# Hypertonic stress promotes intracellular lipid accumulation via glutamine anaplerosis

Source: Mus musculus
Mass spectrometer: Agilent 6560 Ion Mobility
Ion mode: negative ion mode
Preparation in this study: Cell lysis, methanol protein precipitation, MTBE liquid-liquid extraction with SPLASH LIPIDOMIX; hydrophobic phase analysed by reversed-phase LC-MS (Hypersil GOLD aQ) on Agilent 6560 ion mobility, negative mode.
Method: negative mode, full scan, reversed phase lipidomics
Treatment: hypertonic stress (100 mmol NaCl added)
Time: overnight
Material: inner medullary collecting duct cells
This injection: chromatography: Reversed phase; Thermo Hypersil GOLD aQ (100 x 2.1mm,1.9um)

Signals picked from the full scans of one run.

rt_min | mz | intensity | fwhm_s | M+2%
10.81 | 271.006 | 9.2e3 | 7 | -
10.81 | 843.051 | 8.7e3 | 239 | -
10.81 | 861.053 | 8.6e3 | 241 | -
10.81 | 265.009 | 8.4e3 | 33 | -
10.81 | 881.055 | 8.2e3 | 58 | -
10.82 | 259.001 | 1.8e4 | 228 | -
10.82 | 369.004 | 1.3e4 | 16 | -
10.82 | 497.021 | 1.3e4 | 333 | -
10.82 | 385.011 | 1.2e4 | 240 | -
10.82 | 435.014 | 1.2e4 | 330 | -
10.82 | 295.003 | 1.1e4 | 96 | -
10.82 | 305.020 | 1.1e4 | 19 | -
10.82 | 583.029 | 1.1e4 | 51 | -
10.82 | 407.014 | 9.1e3 | 8 | -
10.84 | 433.014 | 1.4e4 | 42 | -
10.84 | 321.008 | 1.2e4 | 210 | -
10.84 | 315.007 | 1.1e4 | 24 | -
10.84 | 485.017 | 1.1e4 | 333 | -
10.84 | 883.525 | 1.0e4 | 13 | -
10.84 | 599.028 | 1.0e4 | 122 | -
10.84 | 701.039 | 9.2e3 | 23 | -
10.84 | 813.049 | 8.8e3 | 70 | -
10.84 | 219.004 | 8.7e3 | 26 | -
10.84 | 311.005 | 8.1e3 | 26 | -
10.86 | 465.018 | 1.4e4 | 329 | -
10.86 | 254.988 | 1.2e4 | 67 | -
10.86 | 239.059 | 1.2e4 | 6 | -
10.86 | 375.006 | 1.1e4 | 108 | -
10.86 | 293.003 | 8.6e3 | 7 | -
10.86 | 207.005 | 7.8e3 | 32 | -
10.87 | 898.560 | 1.6e4 | 8 | -
10.87 | 267.000 | 1.1e4 | 53 | -
10.87 | 457.017 | 1.0e4 | 54 | -
10.87 | 764.523 | 9.0e3 | 70 | -
10.89 | 331.004 | 1.3e4 | 240 | -
10.89 | 359.003 | 1.3e4 | 89 | -
10.89 | 903.055 | 8.2e3 | 108 | -
10.91 | 373.010 | 1.7e4 | 333 | -
10.91 | 754.503 | 1.6e4 | 10 | -
10.91 | 529.024 | 1.2e4 | 325 | -
10.91 | 901.543 | 9.0e3 | 11 | -
10.92 | 519.023 | 1.2e4 | 327 | -
10.92 | 493.021 | 1.1e4 | 71 | -
10.94 | 383.012 | 1.4e4 | 46 | -
10.94 | 481.018 | 1.1e4 | 324 | -
10.94 | 581.025 | 1.1e4 | 321 | -
10.94 | 625.033 | 1.1e4 | 324 | -
10.94 | 393.011 | 1.0e4 | 70 | -
10.94 | 707.039 | 1.0e4 | 322 | -
10.94 | 761.534 | 1.0e4 | 6 | -
10.94 | 835.050 | 9.3e3 | 321 | -
10.94 | 752.489 | 8.1e3 | 4 | -
10.94 | 757.506 | 8.0e3 | 15 | -
10.96 | 1173.760 | 1.6e4 | 8 | -
10.96 | 367.009 | 1.2e4 | 139 | -
10.96 | 283.006 | 1.1e4 | 11 | -
10.96 | 347.008 | 1.0e4 | 24 | -
10.96 | 271.005 | 8.0e3 | 11 | -
10.96 | 211.001 | 7.8e3 | 12 | -
10.97 | 650.404 | 2.1e4 | 7 | -
10.97 | 680.415 | 1.7e4 | 7 | -
10.97 | 307.003 | 1.5e4 | 335 | -
10.97 | 241.007 | 1.4e4 | 65 | -
10.97 | 561.028 | 1.4e4 | 185 | -
10.97 | 287.000 | 1.4e4 | 59 | -
10.97 | 431.014 | 1.2e4 | 254 | -
10.97 | 397.013 | 1.2e4 | 115 | -
10.97 | 443.016 | 1.2e4 | 180 | -
10.97 | 589.030 | 1.0e4 | 321 | -
10.97 | 232.985 | 8.5e3 | 53 | -
10.97 | 216.991 | 8.5e3 | 28 | -
10.99 | 597.028 | 1.2e4 | 323 | -
10.99 | 230.988 | 1.2e4 | 85 | -
10.99 | 335.004 | 1.2e4 | 12 | -
10.99 | 477.020 | 1.1e4 | 36 | -
10.99 | 379.010 | 1.1e4 | 37 | -
10.99 | 377.009 | 1.1e4 | 109 | -
10.99 | 605.030 | 1.0e4 | 322 | -
10.99 | 521.022 | 1.0e4 | 142 | -
10.99 | 723.041 | 9.8e3 | 54 | -
10.99 | 292.998 | 8.9e3 | 7 | -
10.99 | 810.516 | 8.8e3 | 4 | -
10.99 | 873.053 | 8.6e3 | 327 | -
10.99 | 751.047 | 8.4e3 | 8 | -
11.01 | 369.008 | 1.3e4 | 25 | -
11.01 | 505.019 | 1.2e4 | 325 | -
11.01 | 547.024 | 1.2e4 | 118 | -
11.01 | 509.022 | 1.1e4 | 324 | -
11.01 | 337.006 | 1.1e4 | 6 | -
11.01 | 411.013 | 1.1e4 | 18 | -
11.01 | 327.004 | 1.1e4 | 40 | -
11.01 | 315.003 | 1.0e4 | 7 | -
11.01 | 557.031 | 1.0e4 | 11 | -
11.01 | 883.054 | 8.5e3 | 273 | -
11.01 | 844.576 | 8.4e3 | 6 | -
11.02 | 515.021 | 1.3e4 | 104 | -
11.02 | 349.007 | 1.2e4 | 177 | -
11.02 | 257.005 | 1.1e4 | 9 | -
11.02 | 459.017 | 1.0e4 | 129 | -
11.02 | 425.013 | 1.0e4 | 74 | -
11.02 | 407.010 | 1.0e4 | 13 | -
11.02 | 218.999 | 8.8e3 | 7 | -
11.04 | 445.017 | 1.1e4 | 7 | -
11.06 | 785.046 | 9.7e3 | 320 | -
11.06 | 647.034 | 9.6e3 | 40 | -
11.06 | 747.043 | 9.5e3 | 319 | -
11.06 | 845.051 | 8.7e3 | 125 | -
11.12 | 139.007 | 2.4e4 | 12 | -
11.12 | 864.597 | 2.3e4 | 8 | -
11.12 | 581.513 | 2.2e4 | 11 | -
11.12 | 511.399 | 1.4e4 | 9 | -
11.12 | 453.395 | 1.3e4 | 10 | -
11.12 | 383.280 | 1.2e4 | 11 | -
11.12 | 511.436 | 1.2e4 | 11 | -
11.12 | 425.326 | 1.1e4 | 8 | -
11.12 | 467.373 | 1.0e4 | 8 | -
11.12 | 483.367 | 1.0e4 | 9 | -
11.12 | 508.481 | 1.0e4 | 9 | -
11.14 | 593.513 | 2.3e4 | 10 | -
11.14 | 621.545 | 2.2e4 | 11 | -
11.14 | 538.395 | 2.1e4 | 6 | -
11.14 | 565.519 | 1.9e4 | 20 | -
11.14 | 692.464 | 1.8e4 | 7 | -
11.14 | 765.626 | 1.7e4 | 11 | -
11.14 | 523.472 | 1.6e4 | 12 | -
11.14 | 431.228 | 1.6e4 | 13 | -
11.14 | 491.284 | 1.5e4 | 8 | -
11.14 | 297.153 | 1.5e4 | 10 | -
11.14 | 521.493 | 1.5e4 | 12 | -
11.14 | 579.533 | 1.5e4 | 10 | -
11.14 | 553.481 | 1.5e4 | 10 | -
11.14 | 539.396 | 1.5e4 | 6 | -
11.14 | 551.467 | 1.5e4 | 11 | -
11.14 | 265.148 | 1.5e4 | 9 | -
11.14 | 577.519 | 1.4e4 | 9 | -
11.14 | 579.498 | 1.4e4 | 10 | -
11.14 | 481.427 | 1.4e4 | 12 | -
11.14 | 445.243 | 1.4e4 | 10 | -
11.14 | 139.076 | 1.4e4 | 7 | -
11.14 | 1211.752 | 1.3e4 | 4 | -
11.14 | 601.309 | 1.3e4 | 9 | -
11.14 | 523.506 | 1.3e4 | 7 | -
11.14 | 187.061 | 1.3e4 | 9 | -
11.14 | 851.687 | 1.3e4 | 7 | -
11.14 | 570.280 | 1.2e4 | 7 | -
11.14 | 529.300 | 1.2e4 | 9 | -
11.14 | 543.272 | 1.2e4 | 9 | -
11.14 | 1173.761 | 1.2e4 | 6 | -
11.14 | 285.207 | 1.2e4 | 21 | -
11.14 | 591.535 | 1.2e4 | 7 | -
11.14 | 705.601 | 1.2e4 | 9 | -
11.14 | 539.466 | 1.2e4 | 10 | -
11.14 | 649.540 | 1.2e4 | 7 | -
11.14 | 630.314 | 1.1e4 | 4 | -
11.14 | 763.641 | 1.1e4 | 9 | -
11.14 | 653.328 | 1.1e4 | 7 | -
11.14 | 509.420 | 1.1e4 | 9 | -
11.14 | 259.118 | 1.1e4 | 12 | -
11.14 | 467.409 | 1.1e4 | 9 | -
11.14 | 644.322 | 1.1e4 | 6 | -
11.14 | 629.323 | 1.1e4 | 7 | -
11.14 | 825.660 | 1.1e4 | 8 | -
11.14 | 568.262 | 1.1e4 | 7 | -
11.14 | 608.291 | 1.0e4 | 8 | -
11.14 | 824.659 | 1.0e4 | 4 | -
11.14 | 469.352 | 1.0e4 | 7 | -
11.14 | 369.264 | 1.0e4 | 7 | -
11.14 | 870.586 | 9.8e3 | 5 | -
11.14 | 399.274 | 9.3e3 | 9 | -
11.16 | 679.586 | 2.5e4 | 12 | -
11.16 | 808.544 | 2.4e4 | 9 | -
11.16 | 651.557 | 2.3e4 | 11 | 75
11.16 | 813.484 | 2.2e4 | 7 | -
11.16 | 231.087 | 2.2e4 | 13 | -
11.16 | 780.519 | 2.1e4 | 9 | -
11.16 | 489.272 | 2.1e4 | 11 | -
11.16 | 155.071 | 2.0e4 | 11 | -
11.16 | 807.516 | 2.0e4 | 9 | -
11.16 | 737.623 | 2.0e4 | 5 | -
11.16 | 869.519 | 1.9e4 | 10 | -
11.16 | 127.040 | 1.9e4 | 11 | -
11.16 | 709.594 | 1.9e4 | 12 | 60
11.16 | 705.470 | 1.9e4 | 6 | -
11.16 | 185.082 | 1.9e4 | 10 | -
11.16 | 806.524 | 1.9e4 | 5 | -
11.16 | 717.470 | 1.8e4 | 10 | -
11.16 | 793.658 | 1.8e4 | 10 | -
11.16 | 613.319 | 1.8e4 | 8 | -
11.16 | 793.484 | 1.8e4 | 7 | -
11.16 | 663.584 | 1.7e4 | 10 | -
11.16 | 547.311 | 1.7e4 | 9 | -
11.16 | 665.604 | 1.5e4 | 10 | -
11.16 | 792.553 | 1.5e4 | 6 | -
11.16 | 767.630 | 1.5e4 | 9 | -
11.16 | 561.270 | 1.5e4 | 7 | -
11.16 | 723.609 | 1.4e4 | 9 | -
11.16 | 585.309 | 1.4e4 | 8 | -
11.16 | 129.056 | 1.4e4 | 9 | -
11.16 | 605.353 | 1.4e4 | 6 | -
11.16 | 811.668 | 1.4e4 | 7 | -
